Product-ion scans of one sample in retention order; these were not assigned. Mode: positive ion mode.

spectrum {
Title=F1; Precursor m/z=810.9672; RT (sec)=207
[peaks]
- 126.0542 | 6
- 128.0698 | 8
- 138.0540 | 25
- 168.0656 | 18
- 170.0810 | 40
- 171.0841 | 4
- 188.0916 | 100
- 189.0950 | 10
- 204.0868 | 14
- 218.0658 | 14
- 236.0765 | 4
- 405.1500 | 11
- 421.1451 | 22
- 422.1483 | 4
- 423.1599 | 8
- 608.2290 | 40
- 609.2320 | 10
- 810.9705 | 5
}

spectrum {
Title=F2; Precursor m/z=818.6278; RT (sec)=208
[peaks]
- 126.0538 | 20
- 128.0697 | 32
- 138.0543 | 83
- 146.0806 | 12
- 168.0656 | 22
- 170.0813 | 77
- 186.0778 | 8
- 188.0918 | 100
- 189.0941 | 11
- 200.0544 | 11
- 204.0872 | 15
- 218.0662 | 18
- 236.0766 | 7
- 413.1520 | 9
- 421.1446 | 16
- 443.1277 | 6
- 608.2275 | 13
- 630.2119 | 9
}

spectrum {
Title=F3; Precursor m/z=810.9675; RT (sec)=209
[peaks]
- 126.0539 | 6
- 128.0699 | 8
- 138.0542 | 24
- 168.0657 | 16
- 170.0813 | 39
- 171.0842 | 4
- 188.0916 | 100
- 189.0950 | 9
- 204.0866 | 12
- 218.0660 | 14
- 236.0769 | 4
- 405.1500 | 11
- 421.1453 | 21
- 422.1485 | 4
- 423.1617 | 8
- 608.2294 | 40
- 609.2322 | 11
- 810.9696 | 4
}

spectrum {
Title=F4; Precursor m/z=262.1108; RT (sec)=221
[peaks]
- 103.0530 | 21
- 105.0679 | 28
- 107.0480 | 20
- 115.0520 | 33
- 120.0797 | 81
- 128.0594 | 17
- 129.0689 | 33
- 130.0634 | 57
- 130.0869 | 27
- 144.1017 | 48
- 145.0744 | 29
- 151.0310 | 23
- 156.0788 | 33
- 183.0910 | 100
- 191.0854 | 44
- 192.0916 | 40
- 195.0233 | 44
- 220.0891 | 20
}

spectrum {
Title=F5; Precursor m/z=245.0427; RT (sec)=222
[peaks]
- 96.0419 | 7
- 98.0589 | 9
- 100.0740 | 5
- 102.0540 | 15
- 103.0528 | 26
- 105.0687 | 100
- 106.0709 | 7
- 120.0802 | 14
- 122.0955 | 11
- 135.0903 | 9
- 140.1053 | 15
- 149.1036 | 7
- 154.0727 | 6
- 163.0859 | 7
- 178.9803 | 9
- 209.9675 | 8
- 213.9613 | 13
- 228.9832 | 9
}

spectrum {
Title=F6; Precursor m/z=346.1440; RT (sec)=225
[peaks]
- 95.0596 | 6
- 96.0794 | 6
- 100.0385 | 5
- 114.0901 | 100
- 115.0938 | 12
- 128.0806 | 4
- 129.1022 | 4
- 133.0311 | 4
- 137.0226 | 8
- 183.1123 | 6
- 211.1167 | 8
- 325.2006 | 3
}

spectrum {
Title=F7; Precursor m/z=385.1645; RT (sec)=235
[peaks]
- 97.9901 | 40
- 104.0159 | 22
- 107.0473 | 22
- 120.0797 | 52
- 128.0336 | 22
- 128.1067 | 58
- 132.1004 | 31
- 147.0563 | 24
- 158.0809 | 43
- 166.0854 | 25
- 168.0696 | 31
- 174.1116 | 32
- 184.0654 | 35
- 211.1437 | 100
- 212.0628 | 69
- 212.1485 | 29
- 230.0704 | 73
- 248.0804 | 46
}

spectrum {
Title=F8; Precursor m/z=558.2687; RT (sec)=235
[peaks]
- 128.1049 | 3
- 166.0550 | 5
- 168.0689 | 10
- 184.0645 | 6
- 212.0590 | 64
- 213.0625 | 6
- 230.0699 | 62
- 231.0736 | 4
- 248.0804 | 25
- 272.0793 | 7
- 290.0904 | 5
- 297.1485 | 7
- 315.1590 | 6
- 363.0747 | 3
- 385.1638 | 100
- 386.1674 | 18
- 403.1748 | 68
- 404.1789 | 13
}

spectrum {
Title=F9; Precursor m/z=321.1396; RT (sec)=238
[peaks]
- 98.0700 | 35
- 107.0480 | 66
- 115.0971 | 22
- 131.0480 | 100
- 133.0602 | 29
- 145.0634 | 17
- 148.0749 | 82
- 149.0780 | 9
- 151.0861 | 10
- 171.0437 | 15
- 173.0598 | 47
- 190.0859 | 43
- 197.1022 | 9
- 211.0722 | 22
- 228.0974 | 40
- 239.1162 | 11
- 266.1362 | 25
- 275.1411 | 22
}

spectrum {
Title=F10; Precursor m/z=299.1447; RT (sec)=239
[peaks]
- 105.0689 | 53
- 107.0484 | 36
- 113.9632 | 29
- 114.0881 | 33
- 120.0805 | 28
- 124.0391 | 38
- 130.0646 | 35
- 130.0857 | 32
- 131.0482 | 70
- 148.0748 | 27
- 164.0691 | 25
- 190.0867 | 39
- 191.0856 | 26
- 220.0869 | 26
- 232.0034 | 28
- 237.0865 | 100
- 255.1124 | 54
- 266.1373 | 34
}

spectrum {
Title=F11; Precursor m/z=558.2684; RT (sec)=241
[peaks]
- 166.0533 | 6
- 168.0692 | 8
- 184.0636 | 5
- 212.0591 | 60
- 213.0632 | 4
- 230.0699 | 61
- 231.0730 | 4
- 248.0803 | 23
- 272.0795 | 4
- 290.0899 | 4
- 297.1486 | 10
- 315.1587 | 7
- 385.1638 | 100
- 386.1677 | 16
- 403.1747 | 58
- 404.1769 | 11
}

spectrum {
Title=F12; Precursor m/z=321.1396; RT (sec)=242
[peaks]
- 98.0700 | 34
- 107.0480 | 51
- 115.0967 | 23
- 131.0482 | 100
- 133.0596 | 27
- 145.0641 | 14
- 148.0751 | 78
- 171.0441 | 15
- 173.0596 | 52
- 190.0861 | 38
- 197.1024 | 12
- 211.0713 | 16
- 228.0981 | 37
- 239.1178 | 13
- 266.1374 | 31
- 270.1191 | 12
- 275.1422 | 25
- 287.1460 | 9
}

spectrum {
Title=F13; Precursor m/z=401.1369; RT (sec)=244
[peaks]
- 106.9972 | 18
- 128.1057 | 47
- 139.0498 | 40
- 142.0856 | 21
- 145.0419 | 21
- 157.0422 | 34
- 159.0768 | 19
- 173.0378 | 15
- 174.0910 | 29
- 178.0360 | 15
- 183.0347 | 15
- 184.0407 | 15
- 184.0981 | 15
- 230.1127 | 23
- 241.0631 | 16
- 259.0745 | 16
- 307.1146 | 100
- 313.1196 | 15
}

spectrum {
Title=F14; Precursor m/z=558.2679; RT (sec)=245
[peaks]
- 166.0561 | 4
- 168.0690 | 9
- 184.0645 | 7
- 212.0589 | 49
- 213.0601 | 7
- 230.0694 | 43
- 231.0719 | 5
- 248.0807 | 22
- 272.0787 | 4
- 275.1428 | 4
- 297.1487 | 4
- 315.1587 | 5
- 343.1520 | 5
- 385.1647 | 100
- 386.1665 | 23
- 387.1678 | 4
- 403.1749 | 71
- 404.1782 | 15
}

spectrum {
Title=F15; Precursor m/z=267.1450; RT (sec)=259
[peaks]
- 96.0545 | 7
- 98.0697 | 11
- 103.0535 | 9
- 112.0749 | 7
- 114.0902 | 37
- 116.0488 | 7
- 118.0640 | 19
- 119.0487 | 30
- 120.0794 | 10
- 124.0494 | 100
- 142.0608 | 17
- 144.0440 | 42
- 145.0439 | 8
- 176.0539 | 9
- 222.0591 | 8
- 229.1015 | 20
- 247.1118 | 20
- 265.1227 | 8
}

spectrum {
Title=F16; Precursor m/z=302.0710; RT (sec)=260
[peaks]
- 105.0687 | 11
- 107.0479 | 27
- 114.0534 | 8
- 119.0481 | 20
- 121.0276 | 100
- 122.0308 | 12
- 132.0797 | 9
- 148.0610 | 16
- 159.0915 | 9
- 167.0263 | 9
- 174.9846 | 8
- 175.0053 | 32
- 180.0344 | 11
- 182.0495 | 44
- 185.0004 | 14
- 192.9944 | 10
- 193.0155 | 20
- 198.0212 | 8
}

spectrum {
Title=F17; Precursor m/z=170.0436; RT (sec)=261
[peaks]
- 95.0475 | 23
- 103.0522 | 38
- 104.0479 | 47
- 107.0479 | 26
- 112.0745 | 100
- 115.0517 | 20
- 118.0648 | 37
- 119.0483 | 86
- 120.0526 | 77
- 121.0733 | 65
- 128.0607 | 64
- 129.0436 | 18
- 132.0429 | 51
- 135.0898 | 19
- 144.0422 | 19
- 145.0746 | 21
- 151.0040 | 31
- 156.9941 | 22
}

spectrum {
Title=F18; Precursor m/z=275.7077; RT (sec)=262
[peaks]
- 95.0592 | 6
- 100.1107 | 10
- 105.0684 | 5
- 112.0858 | 20
- 114.0902 | 100
- 115.0938 | 8
- 142.0854 | 65
- 143.0885 | 5
- 165.0130 | 5
- 183.0222 | 4
- 185.1651 | 9
- 191.0298 | 4
- 213.1598 | 28
- 214.1619 | 4
- 220.0883 | 5
- 225.1711 | 12
- 232.0975 | 4
- 235.0186 | 4
}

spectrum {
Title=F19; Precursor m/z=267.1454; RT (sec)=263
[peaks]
- 100.0737 | 7
- 114.0900 | 100
- 118.0642 | 14
- 119.0477 | 22
- 120.0795 | 8
- 124.0501 | 22
- 128.1065 | 7
- 142.0855 | 45
- 144.0430 | 6
- 150.1288 | 14
- 164.0704 | 9
- 176.0533 | 9
- 185.1651 | 19
- 202.1907 | 13
- 213.1598 | 25
- 222.0580 | 27
- 229.0999 | 6
- 265.1236 | 6
}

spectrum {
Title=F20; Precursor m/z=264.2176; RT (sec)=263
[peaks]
- 114.0903 | 99
- 115.0937 | 6
- 118.0645 | 10
- 119.0481 | 19
- 142.0855 | 39
- 150.1288 | 18
- 173.0713 | 6
- 176.0522 | 13
- 183.0916 | 11
- 185.1643 | 18
- 202.1911 | 12
- 213.1596 | 24
- 214.1637 | 8
- 217.0756 | 11
- 222.0583 | 23
- 245.1283 | 7
- 261.1377 | 9
- 262.0974 | 100
}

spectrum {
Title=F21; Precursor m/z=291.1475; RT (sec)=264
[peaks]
- 95.0216 | 59
- 100.1102 | 100
- 105.0676 | 58
- 114.0901 | 58
- 115.9585 | 47
- 119.0475 | 99
- 120.0799 | 58
- 128.1064 | 49
- 130.0644 | 58
- 158.0616 | 55
- 174.0537 | 50
- 174.0905 | 88
- 177.0663 | 50
- 201.1019 | 49
- 229.0975 | 52
- 243.1505 | 50
- 271.1079 | 98
- 289.1614 | 76
}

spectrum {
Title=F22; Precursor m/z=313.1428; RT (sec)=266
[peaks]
- 96.0432 | 20
- 98.0700 | 67
- 105.0691 | 18
- 113.0700 | 23
- 115.0536 | 15
- 115.0965 | 22
- 123.0906 | 17
- 128.0612 | 18
- 129.0691 | 68
- 132.0803 | 28
- 133.0624 | 80
- 150.0907 | 56
- 157.0646 | 38
- 165.0658 | 25
- 174.0913 | 100
- 175.0947 | 13
- 211.0713 | 34
- 228.0981 | 36
}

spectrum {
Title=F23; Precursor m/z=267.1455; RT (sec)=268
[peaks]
- 97.9676 | 17
- 98.0817 | 12
- 104.9994 | 16
- 114.0899 | 71
- 118.0640 | 45
- 120.0794 | 18
- 128.1064 | 43
- 137.0703 | 38
- 139.0957 | 16
- 142.0852 | 37
- 164.0713 | 28
- 176.0527 | 50
- 213.1600 | 15
- 222.0580 | 100
- 223.0586 | 12
- 251.1374 | 15
- 254.1970 | 23
- 263.1003 | 15
}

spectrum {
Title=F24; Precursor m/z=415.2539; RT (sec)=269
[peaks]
- 120.0797 | 100
- 121.0831 | 7
- 133.0851 | 4
- 150.0912 | 3
- 162.0911 | 27
- 166.0862 | 46
- 167.0896 | 5
- 174.0914 | 7
- 190.0860 | 3
- 208.0965 | 15
- 267.1458 | 6
- 342.1889 | 4
}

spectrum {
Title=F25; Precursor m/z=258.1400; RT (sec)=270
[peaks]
- 103.0528 | 20
- 111.0607 | 20
- 120.0800 | 35
- 121.0744 | 58
- 128.0479 | 26
- 129.0688 | 41
- 130.0652 | 22
- 139.0852 | 24
- 140.0892 | 39
- 149.0044 | 38
- 156.0792 | 36
- 174.0001 | 21
- 176.0167 | 22
- 183.0916 | 100
- 196.0885 | 25
- 217.0743 | 58
- 219.0918 | 23
- 254.1952 | 18
}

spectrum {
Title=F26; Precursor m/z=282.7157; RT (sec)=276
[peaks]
- 100.0740 | 5
- 100.1107 | 15
- 114.0901 | 100
- 115.0926 | 6
- 120.0790 | 6
- 128.1061 | 12
- 141.1125 | 5
- 142.0852 | 51
- 156.1022 | 6
- 185.1642 | 11
- 192.0933 | 18
- 205.1006 | 8
- 213.1597 | 18
- 220.0879 | 51
- 221.0918 | 20
- 227.1849 | 10
- 235.1109 | 7
- 244.2128 | 35
}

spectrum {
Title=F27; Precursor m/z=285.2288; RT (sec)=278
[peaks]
- 100.0744 | 3
- 114.0903 | 100
- 115.0936 | 7
- 131.1284 | 4
- 141.1126 | 8
- 142.0856 | 63
- 143.0887 | 5
- 185.1647 | 12
- 213.1596 | 24
- 214.1627 | 3
- 227.1862 | 13
- 244.2130 | 57
- 245.2159 | 7
- 285.2290 | 3
}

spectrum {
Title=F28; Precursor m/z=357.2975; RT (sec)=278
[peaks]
- 100.0379 | 29
- 114.0906 | 100
- 116.0694 | 35
- 120.0796 | 27
- 123.0565 | 37
- 124.0875 | 28
- 128.1062 | 44
- 142.0862 | 59
- 146.0258 | 28
- 153.1017 | 51
- 162.0783 | 63
- 182.0452 | 43
- 186.0762 | 98
- 218.0283 | 32
- 244.2134 | 68
- 254.1999 | 27
- 270.0677 | 28
- 357.2965 | 43
}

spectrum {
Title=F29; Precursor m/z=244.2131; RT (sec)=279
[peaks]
- 98.0587 | 6
- 100.1095 | 7
- 100.9894 | 5
- 103.0531 | 17
- 105.0687 | 100
- 106.0726 | 22
- 115.0533 | 6
- 120.0430 | 7
- 120.0799 | 23
- 121.0857 | 8
- 122.0942 | 6
- 130.0658 | 5
- 148.0736 | 9
- 154.0755 | 6
- 194.0818 | 5
- 196.0804 | 7
- 198.0558 | 5
- 244.2148 | 5
}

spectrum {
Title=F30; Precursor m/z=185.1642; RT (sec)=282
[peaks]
- 97.9675 | 100
- 98.9693 | 14
- 100.9301 | 17
- 103.0532 | 14
- 104.0482 | 14
- 105.0448 | 18
- 113.9647 | 25
- 115.0537 | 32
- 116.0483 | 14
- 117.0655 | 18
- 118.9417 | 15
- 128.9437 | 13
- 130.0657 | 18
- 131.0477 | 15
- 140.0489 | 36
- 144.0790 | 17
- 146.0576 | 10
- 183.0910 | 22
}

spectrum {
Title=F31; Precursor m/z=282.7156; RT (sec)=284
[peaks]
- 100.1108 | 6
- 112.0858 | 6
- 114.0903 | 100
- 115.0938 | 7
- 128.1062 | 7
- 130.0641 | 5
- 141.1129 | 6
- 142.0856 | 66
- 143.0893 | 5
- 185.1646 | 14
- 192.0932 | 10
- 205.1014 | 5
- 213.1596 | 26
- 220.0883 | 27
- 221.0923 | 6
- 227.1857 | 10
- 244.2132 | 46
- 245.2160 | 6
}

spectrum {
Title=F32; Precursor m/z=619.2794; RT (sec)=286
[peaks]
- 128.0540 | 37
- 141.0991 | 38
- 147.0569 | 54
- 147.1126 | 49
- 173.1267 | 53
- 187.1069 | 51
- 240.1369 | 53
- 268.1678 | 100
- 299.1196 | 49
- 302.1273 | 37
- 311.2027 | 51
- 391.2415 | 57
- 408.6897 | 44
- 494.2398 | 46
- 580.2495 | 42
- 617.2206 | 54
- 617.5589 | 46
- 619.2801 | 52
}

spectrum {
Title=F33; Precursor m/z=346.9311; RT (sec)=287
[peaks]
- 95.0843 | 41
- 98.0949 | 40
- 105.0692 | 40
- 110.0707 | 100
- 114.0897 | 69
- 120.0794 | 50
- 122.0581 | 46
- 128.1065 | 94
- 129.1018 | 93
- 130.0652 | 69
- 130.0855 | 48
- 132.0108 | 50
- 139.0853 | 71
- 165.1016 | 46
- 184.0746 | 40
- 185.1654 | 45
- 213.0495 | 92
- 215.0804 | 44
}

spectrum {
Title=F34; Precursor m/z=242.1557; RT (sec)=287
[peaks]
- 95.0838 | 10
- 103.0532 | 13
- 105.0685 | 100
- 106.0727 | 7
- 110.0698 | 48
- 115.0535 | 6
- 117.0557 | 4
- 118.0644 | 6
- 120.0798 | 7
- 122.0956 | 5
- 130.0640 | 5
- 132.0793 | 5
- 137.0226 | 11
- 137.0713 | 5
- 146.0598 | 5
- 154.0718 | 6
- 159.0926 | 5
- 198.0553 | 4
}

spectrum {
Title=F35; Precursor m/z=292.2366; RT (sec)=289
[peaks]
- 100.1107 | 100
- 101.1141 | 7
- 114.0903 | 33
- 128.1062 | 60
- 129.1094 | 5
- 131.1282 | 5
- 141.1129 | 7
- 142.0855 | 24
- 156.1015 | 27
- 185.1647 | 10
- 199.1806 | 3
- 213.1596 | 7
- 227.1796 | 15
- 244.2131 | 62
- 245.2160 | 7
- 292.2368 | 5
}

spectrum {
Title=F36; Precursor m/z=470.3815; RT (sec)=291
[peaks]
- 100.1109 | 29
- 116.1069 | 13
- 128.1052 | 70
- 132.1024 | 16
- 142.0876 | 21
- 144.0426 | 21
- 144.0675 | 14
- 169.1357 | 14
- 205.0965 | 16
- 220.1108 | 14
- 227.1746 | 42
- 236.1271 | 16
- 280.1169 | 19
- 301.1221 | 14
- 313.1419 | 21
- 338.1541 | 13
- 340.2586 | 30
- 470.3807 | 100
}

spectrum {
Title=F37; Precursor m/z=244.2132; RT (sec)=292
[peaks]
- 98.0581 | 17
- 103.0530 | 26
- 105.0688 | 100
- 110.0706 | 13
- 115.0532 | 25
- 117.0564 | 16
- 118.0644 | 54
- 120.0803 | 34
- 130.0645 | 58
- 132.0795 | 67
- 142.0640 | 36
- 143.0718 | 16
- 144.0795 | 15
- 146.0589 | 70
- 154.0729 | 26
- 159.0913 | 94
- 170.0603 | 32
- 188.0699 | 45
}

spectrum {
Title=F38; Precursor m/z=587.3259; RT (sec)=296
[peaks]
- 99.0427 | 24
- 100.1104 | 8
- 111.0424 | 14
- 125.0602 | 9
- 131.0700 | 5
- 133.0848 | 64
- 142.0854 | 7
- 155.0700 | 21
- 177.1126 | 15
- 217.1053 | 5
- 227.1758 | 5
- 244.2136 | 5
- 292.2348 | 7
- 340.2616 | 9
- 583.4653 | 8
- 584.4691 | 8
- 585.2877 | 100
- 587.3223 | 9
}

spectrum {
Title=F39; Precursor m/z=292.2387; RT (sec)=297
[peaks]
- 100.1106 | 12
- 114.0902 | 100
- 115.0936 | 7
- 128.1059 | 9
- 131.1283 | 3
- 141.1127 | 4
- 142.0855 | 26
- 227.1839 | 7
- 244.2129 | 20
}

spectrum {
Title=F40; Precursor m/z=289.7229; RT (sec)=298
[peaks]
- 100.1110 | 12
- 114.0903 | 100
- 115.0937 | 6
- 128.1063 | 6
- 141.1132 | 4
- 142.0856 | 30
- 227.1835 | 7
- 244.2131 | 21
}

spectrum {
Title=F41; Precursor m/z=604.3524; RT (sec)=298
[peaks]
- 111.0423 | 60
- 114.0905 | 53
- 130.0500 | 43
- 133.0872 | 74
- 198.1683 | 38
- 211.1421 | 38
- 245.1445 | 30
- 292.2379 | 100
- 325.0242 | 34
- 336.0968 | 42
- 347.1065 | 87
- 352.1280 | 34
- 437.2413 | 36
- 449.1618 | 43
- 470.3778 | 37
- 524.1154 | 34
- 587.3242 | 76
- 601.2490 | 33
}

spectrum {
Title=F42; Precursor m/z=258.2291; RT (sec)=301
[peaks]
- 95.0578 | 19
- 95.0837 | 24
- 100.1108 | 32
- 105.0694 | 14
- 110.0700 | 100
- 121.0762 | 14
- 126.0899 | 19
- 128.0612 | 15
- 129.0535 | 15
- 129.0687 | 36
- 130.0635 | 17
- 156.0785 | 25
- 165.1400 | 15
- 175.1227 | 14
- 183.0934 | 73
- 192.0928 | 16
- 220.0898 | 13
- 229.0621 | 13
}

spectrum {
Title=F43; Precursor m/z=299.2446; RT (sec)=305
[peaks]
- 100.1107 | 100
- 101.1141 | 6
- 114.0903 | 34
- 128.1062 | 50
- 129.1091 | 4
- 131.1283 | 5
- 141.1129 | 6
- 142.0856 | 21
- 156.1014 | 23
- 199.1806 | 6
- 227.1837 | 10
- 241.1915 | 8
- 244.2130 | 45
- 245.2158 | 6
- 299.2433 | 3
}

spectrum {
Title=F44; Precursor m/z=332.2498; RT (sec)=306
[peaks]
- 95.0592 | 8
- 112.0858 | 34
- 114.0903 | 84
- 115.0936 | 7
- 142.0855 | 100
- 143.0894 | 7
- 150.1289 | 6
- 185.1652 | 15
- 189.0392 | 6
- 196.1335 | 14
- 213.1597 | 31
- 220.1676 | 14
- 225.1708 | 23
- 227.1745 | 9
- 255.1702 | 8
- 276.7098 | 5
- 326.2437 | 37
- 327.2460 | 7
}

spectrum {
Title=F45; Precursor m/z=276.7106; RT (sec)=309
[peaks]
- 95.0839 | 11
- 104.0516 | 11
- 105.0533 | 11
- 105.0684 | 16
- 110.0695 | 9
- 120.0798 | 12
- 122.0942 | 6
- 129.1015 | 33
- 139.0857 | 7
- 165.1021 | 80
- 166.1068 | 8
- 191.0852 | 8
- 192.0936 | 28
- 203.0850 | 10
- 204.0930 | 7
- 205.1006 | 15
- 220.0884 | 100
- 235.1111 | 13
}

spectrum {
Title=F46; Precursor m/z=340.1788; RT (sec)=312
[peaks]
- 100.1102 | 1
- 114.0912 | 1
- 129.1005 | 1
- 133.0852 | 4
- 142.0855 | 1
- 144.0760 | 2
- 166.0898 | 2
- 177.1122 | 2
- 188.1034 | 2
- 204.0721 | 2
- 281.1152 | 1
- 315.1561 | 1
- 327.0983 | 1
- 329.1873 | 2
- 337.1697 | 18
- 337.6718 | 10
- 338.1738 | 2
- 340.1782 | 100
}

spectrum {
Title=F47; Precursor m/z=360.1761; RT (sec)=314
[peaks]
- 99.0430 | 32
- 100.0505 | 27
- 111.0429 | 39
- 113.0587 | 12
- 114.0905 | 13
- 122.0639 | 50
- 129.0534 | 13
- 129.1013 | 30
- 131.0693 | 13
- 133.0852 | 100
- 142.0855 | 11
- 144.0770 | 40
- 155.0695 | 26
- 166.0907 | 18
- 175.0968 | 13
- 177.1128 | 18
- 188.1052 | 9
- 360.1721 | 11
}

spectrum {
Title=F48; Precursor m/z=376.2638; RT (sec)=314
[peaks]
- 95.0843 | 25
- 99.0426 | 29
- 104.0520 | 24
- 114.0905 | 25
- 116.0700 | 37
- 129.1013 | 81
- 133.0855 | 69
- 186.0877 | 27
- 208.1028 | 34
- 213.1236 | 89
- 230.1138 | 47
- 281.1857 | 39
- 296.1542 | 26
- 371.1985 | 100
- 371.6999 | 32
- 372.2752 | 54
- 372.9412 | 46
- 376.2690 | 55
}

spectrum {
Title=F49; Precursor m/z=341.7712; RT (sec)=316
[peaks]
- 100.1108 | 5
- 112.0859 | 7
- 114.0903 | 100
- 115.0937 | 6
- 128.1062 | 4
- 141.1128 | 7
- 142.0856 | 96
- 143.0887 | 7
- 185.1648 | 21
- 196.1332 | 4
- 213.1597 | 32
- 227.1813 | 5
- 244.2133 | 29
- 255.1705 | 7
- 326.2437 | 25
- 327.2471 | 4
- 340.2597 | 7
- 341.7708 | 7
}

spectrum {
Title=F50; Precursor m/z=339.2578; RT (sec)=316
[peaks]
- 112.0856 | 6
- 114.0902 | 100
- 115.0937 | 7
- 128.1063 | 3
- 141.1127 | 9
- 142.0855 | 98
- 143.0890 | 7
- 185.1648 | 22
- 196.1332 | 5
- 213.1597 | 32
- 214.1627 | 3
- 225.1709 | 3
- 227.1819 | 6
- 244.2131 | 31
- 245.2159 | 4
- 255.1703 | 7
- 326.2437 | 28
- 327.2469 | 5
}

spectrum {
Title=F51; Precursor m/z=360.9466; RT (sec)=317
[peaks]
- 129.1011 | 16
- 133.0853 | 15
- 144.0767 | 13
- 153.1014 | 5
- 166.0904 | 8
- 177.1125 | 6
- 181.0973 | 6
- 188.1022 | 6
- 210.1166 | 4
- 294.8928 | 8
- 295.2259 | 5
- 349.2670 | 5
- 349.7930 | 9
- 351.2002 | 6
- 354.9433 | 27
- 355.2764 | 20
- 359.1832 | 27
- 360.9462 | 100
}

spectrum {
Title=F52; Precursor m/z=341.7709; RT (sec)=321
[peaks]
- 100.1107 | 9
- 112.0857 | 7
- 114.0902 | 91
- 115.0936 | 5
- 128.1061 | 6
- 141.1128 | 7
- 142.0854 | 100
- 143.0887 | 7
- 185.1646 | 26
- 196.1330 | 5
- 213.1595 | 36
- 227.1792 | 8
- 244.2129 | 32
- 255.1702 | 8
- 326.2434 | 33
- 327.2470 | 6
- 340.2596 | 9
- 341.7700 | 13
}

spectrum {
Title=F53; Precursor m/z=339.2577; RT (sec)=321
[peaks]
- 100.1107 | 11
- 112.0859 | 9
- 114.0902 | 92
- 115.0936 | 6
- 128.1061 | 6
- 141.1127 | 7
- 142.0855 | 100
- 143.0890 | 7
- 156.1016 | 6
- 185.1647 | 26
- 196.1332 | 5
- 213.1596 | 34
- 214.1628 | 4
- 227.1789 | 8
- 244.2130 | 31
- 255.1700 | 8
- 326.2435 | 31
- 327.2468 | 6
}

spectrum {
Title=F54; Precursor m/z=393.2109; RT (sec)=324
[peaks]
- 100.1108 | 68
- 114.0903 | 61
- 120.0802 | 25
- 129.1007 | 44
- 133.0850 | 87
- 138.0314 | 31
- 142.0854 | 100
- 147.0372 | 34
- 149.0232 | 45
- 160.0464 | 36
- 182.0588 | 52
- 204.0713 | 27
- 213.1586 | 23
- 226.0867 | 26
- 326.2444 | 46
- 349.1852 | 26
- 376.9434 | 23
- 393.2128 | 31
}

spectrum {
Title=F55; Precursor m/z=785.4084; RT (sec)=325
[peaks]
- 99.0420 | 2
- 133.0857 | 4
- 285.0308 | 2
- 303.0375 | 3
- 306.7529 | 2
- 326.2451 | 4
- 385.2939 | 2
- 412.2436 | 2
- 427.2984 | 2
- 539.1099 | 2
- 546.9143 | 3
- 547.4236 | 3
- 547.9052 | 2
- 554.3770 | 2
- 557.9053 | 3
- 562.8914 | 2
- 565.4250 | 3
- 785.4100 | 100
}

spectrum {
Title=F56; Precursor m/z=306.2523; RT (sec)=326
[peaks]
- 100.1107 | 100
- 101.1140 | 7
- 114.0907 | 7
- 128.1062 | 71
- 129.1090 | 6
- 131.1286 | 5
- 139.0860 | 7
- 141.1128 | 7
- 142.0856 | 4
- 156.1013 | 38
- 157.1052 | 3
- 199.1805 | 9
- 227.1755 | 5
- 241.0433 | 5
- 241.1961 | 8
- 258.2289 | 52
- 259.2317 | 7
- 306.2519 | 5
}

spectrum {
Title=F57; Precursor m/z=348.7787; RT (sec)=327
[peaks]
- 100.1106 | 29
- 114.0903 | 100
- 115.0936 | 8
- 128.1061 | 76
- 141.1125 | 12
- 142.0855 | 96
- 143.0888 | 7
- 156.1014 | 57
- 185.1647 | 33
- 210.1490 | 7
- 213.1596 | 48
- 227.1848 | 13
- 244.2132 | 59
- 245.2154 | 7
- 269.1861 | 10
- 326.2434 | 22
- 340.2592 | 19
- 348.7778 | 16
}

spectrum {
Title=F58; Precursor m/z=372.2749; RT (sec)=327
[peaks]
- 95.0842 | 9
- 104.0517 | 15
- 109.0999 | 7
- 115.0861 | 8
- 129.1015 | 34
- 133.0852 | 9
- 144.0769 | 8
- 166.0898 | 7
- 257.1976 | 16
- 290.2203 | 6
- 364.9295 | 7
- 365.2619 | 7
- 366.2703 | 29
- 366.9364 | 8
- 369.7720 | 11
- 369.9337 | 13
- 370.2711 | 9
- 372.2743 | 100
}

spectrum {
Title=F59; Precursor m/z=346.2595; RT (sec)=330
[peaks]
- 100.1107 | 44
- 112.0859 | 9
- 114.0902 | 59
- 128.1060 | 27
- 141.1126 | 12
- 142.0855 | 100
- 143.0888 | 8
- 156.1013 | 40
- 185.1647 | 34
- 199.1803 | 24
- 213.1596 | 45
- 227.1762 | 37
- 244.2129 | 51
- 255.1703 | 7
- 326.2435 | 42
- 327.2469 | 8
- 340.2590 | 61
- 341.2623 | 11
}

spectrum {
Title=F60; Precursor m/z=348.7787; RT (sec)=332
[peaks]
- 100.1107 | 81
- 114.0902 | 96
- 115.0934 | 6
- 128.1060 | 42
- 141.1126 | 12
- 142.0855 | 100
- 143.0888 | 7
- 156.1014 | 33
- 185.1647 | 24
- 199.1804 | 13
- 213.1597 | 25
- 227.1771 | 26
- 244.2130 | 48
- 255.1702 | 8
- 326.2437 | 11
- 340.2595 | 37
- 341.2625 | 7
- 348.7786 | 18
}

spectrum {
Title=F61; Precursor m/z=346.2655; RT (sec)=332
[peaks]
- 100.1107 | 87
- 114.0902 | 95
- 115.0936 | 6
- 128.1061 | 44
- 141.1127 | 12
- 142.0855 | 100
- 143.0888 | 8
- 156.1014 | 35
- 185.1648 | 25
- 199.1804 | 12
- 213.1597 | 24
- 227.1770 | 28
- 244.2130 | 49
- 245.2158 | 6
- 255.1703 | 8
- 326.2435 | 9
- 340.2592 | 36
- 341.2621 | 8
}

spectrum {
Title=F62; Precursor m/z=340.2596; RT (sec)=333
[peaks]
- 95.0838 | 5
- 100.1110 | 37
- 110.0695 | 5
- 112.0863 | 4
- 114.0901 | 100
- 115.0936 | 7
- 128.1057 | 27
- 129.1013 | 17
- 141.1123 | 5
- 142.0859 | 44
- 156.1015 | 9
- 171.1494 | 6
- 185.1651 | 14
- 199.1440 | 5
- 213.1609 | 7
- 227.1832 | 4
- 244.2140 | 7
- 258.2276 | 8
}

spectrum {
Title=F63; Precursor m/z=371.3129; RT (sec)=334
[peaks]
- 95.0843 | 21
- 101.1063 | 9
- 109.0998 | 11
- 123.1163 | 4
- 129.1013 | 100
- 130.1046 | 8
- 146.1283 | 4
- 195.1493 | 5
- 205.1333 | 6
- 212.1760 | 4
- 222.1598 | 7
- 240.1695 | 4
- 257.1971 | 21
}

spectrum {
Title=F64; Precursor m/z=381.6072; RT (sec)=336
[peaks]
- 100.1110 | 40
- 114.0910 | 30
- 129.1017 | 40
- 133.0853 | 39
- 142.0860 | 53
- 155.0984 | 20
- 156.1016 | 17
- 227.1753 | 20
- 279.0847 | 20
- 340.2582 | 19
- 350.9305 | 19
- 354.2737 | 16
- 364.9452 | 26
- 369.9521 | 100
- 370.2855 | 25
- 378.2834 | 30
- 378.9521 | 26
- 379.2866 | 17
}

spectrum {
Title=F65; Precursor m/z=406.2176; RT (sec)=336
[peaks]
- 102.0664 | 50
- 111.0716 | 10
- 124.0798 | 36
- 129.1012 | 11
- 133.0853 | 100
- 134.0889 | 5
- 142.0863 | 4
- 146.0931 | 12
- 155.0986 | 23
- 168.1066 | 5
- 177.1120 | 35
- 199.1254 | 6
- 221.1391 | 9
- 364.9459 | 4
- 369.9538 | 14
- 370.2860 | 8
- 385.2924 | 7
- 406.2152 | 4
}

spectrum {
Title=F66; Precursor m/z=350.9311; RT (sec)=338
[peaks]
- 100.1107 | 37
- 114.0903 | 48
- 128.1060 | 20
- 141.1128 | 12
- 142.0856 | 80
- 143.0889 | 7
- 156.1013 | 28
- 185.1647 | 34
- 199.1804 | 12
- 213.1595 | 44
- 227.1765 | 18
- 244.2131 | 24
- 258.2285 | 21
- 326.2435 | 47
- 327.2466 | 10
- 340.2593 | 28
- 348.7782 | 100
- 349.2796 | 43
}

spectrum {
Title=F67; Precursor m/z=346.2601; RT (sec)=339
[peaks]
- 100.1107 | 44
- 112.0862 | 9
- 114.0902 | 60
- 128.1062 | 23
- 141.1127 | 14
- 142.0854 | 100
- 156.1012 | 37
- 185.1646 | 45
- 199.1805 | 14
- 213.1596 | 60
- 227.1757 | 26
- 244.2129 | 22
- 258.2287 | 27
- 269.1861 | 8
- 326.2436 | 69
- 327.2467 | 12
- 340.2587 | 43
- 346.2605 | 19
}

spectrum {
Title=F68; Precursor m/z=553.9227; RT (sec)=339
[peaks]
- 129.1018 | 14
- 133.0847 | 20
- 177.1127 | 6
- 348.7779 | 5
- 358.9412 | 9
- 359.2755 | 6
- 364.9462 | 77
- 365.2803 | 55
- 365.9502 | 7
- 378.2851 | 10
- 378.7851 | 6
- 434.8256 | 8
- 546.9147 | 20
- 547.4157 | 12
- 547.9222 | 6
- 551.2912 | 7
- 552.2935 | 12
- 553.9232 | 100
}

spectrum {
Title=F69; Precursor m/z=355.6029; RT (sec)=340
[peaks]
- 100.1107 | 100
- 101.1140 | 7
- 114.0903 | 23
- 128.1061 | 42
- 141.1129 | 9
- 142.0855 | 38
- 156.1013 | 59
- 157.1050 | 5
- 185.1647 | 20
- 199.1805 | 20
- 213.1596 | 17
- 227.1761 | 33
- 241.1911 | 6
- 244.2130 | 40
- 245.2160 | 5
- 269.1859 | 9
- 340.2591 | 55
- 341.2624 | 10
}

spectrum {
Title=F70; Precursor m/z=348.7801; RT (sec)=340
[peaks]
- 100.1107 | 68
- 112.0858 | 16
- 114.0902 | 91
- 128.1061 | 51
- 141.1129 | 12
- 142.0855 | 100
- 156.1014 | 45
- 185.1650 | 31
- 187.1441 | 12
- 199.1799 | 12
- 213.1598 | 35
- 227.1762 | 19
- 244.2133 | 20
- 258.2286 | 25
- 269.1861 | 8
- 326.2435 | 27
- 340.2590 | 17
- 348.7786 | 16
}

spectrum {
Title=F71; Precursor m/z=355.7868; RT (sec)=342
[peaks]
- 100.1107 | 100
- 101.1139 | 6
- 114.0902 | 45
- 128.1060 | 65
- 141.1127 | 9
- 142.0855 | 50
- 156.1013 | 54
- 185.1648 | 13
- 199.1805 | 17
- 213.1597 | 10
- 227.1767 | 24
- 241.1912 | 7
- 244.2129 | 39
- 245.2159 | 5
- 269.1860 | 6
- 340.2593 | 22
- 354.2749 | 19
- 355.7862 | 17
}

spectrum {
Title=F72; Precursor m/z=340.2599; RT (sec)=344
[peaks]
- 95.0841 | 3
- 98.0950 | 3
- 100.1107 | 100
- 101.1135 | 7
- 110.0701 | 4
- 114.0899 | 12
- 120.0798 | 4
- 128.1063 | 15
- 129.1010 | 16
- 142.0850 | 5
- 156.1016 | 4
- 157.1369 | 8
- 199.1793 | 5
- 210.1486 | 5
- 216.2072 | 3
- 224.1642 | 4
- 227.1756 | 5
- 340.2601 | 7
}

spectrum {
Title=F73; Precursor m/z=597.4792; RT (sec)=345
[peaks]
- 111.0430 | 14
- 114.0892 | 13
- 129.1017 | 27
- 133.0854 | 100
- 173.1295 | 19
- 177.1128 | 13
- 201.1239 | 20
- 217.1050 | 17
- 245.1848 | 29
- 261.1310 | 16
- 305.1566 | 18
- 326.2442 | 18
- 349.1806 | 25
- 393.2110 | 20
- 437.2331 | 25
- 481.2590 | 15
- 547.9205 | 15
- 597.4810 | 19
}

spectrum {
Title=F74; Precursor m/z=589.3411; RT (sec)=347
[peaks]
- 129.1011 | 10
- 133.0850 | 100
- 155.0696 | 8
- 177.1122 | 35
- 221.1373 | 7
- 239.1491 | 11
- 243.1210 | 8
- 245.1843 | 11
- 283.1729 | 9
- 287.1502 | 10
- 327.2016 | 7
- 365.9530 | 8
- 370.2741 | 8
- 376.2755 | 31
- 385.2935 | 11
- 546.9186 | 7
- 585.4182 | 12
- 585.9147 | 7
}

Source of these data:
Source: Photorhabdus or Xenorhabdus
MS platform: impact
Preparation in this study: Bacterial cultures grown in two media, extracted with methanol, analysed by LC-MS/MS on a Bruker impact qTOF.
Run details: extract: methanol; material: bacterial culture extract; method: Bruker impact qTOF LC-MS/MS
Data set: PhotoXeno Thai screen
Repository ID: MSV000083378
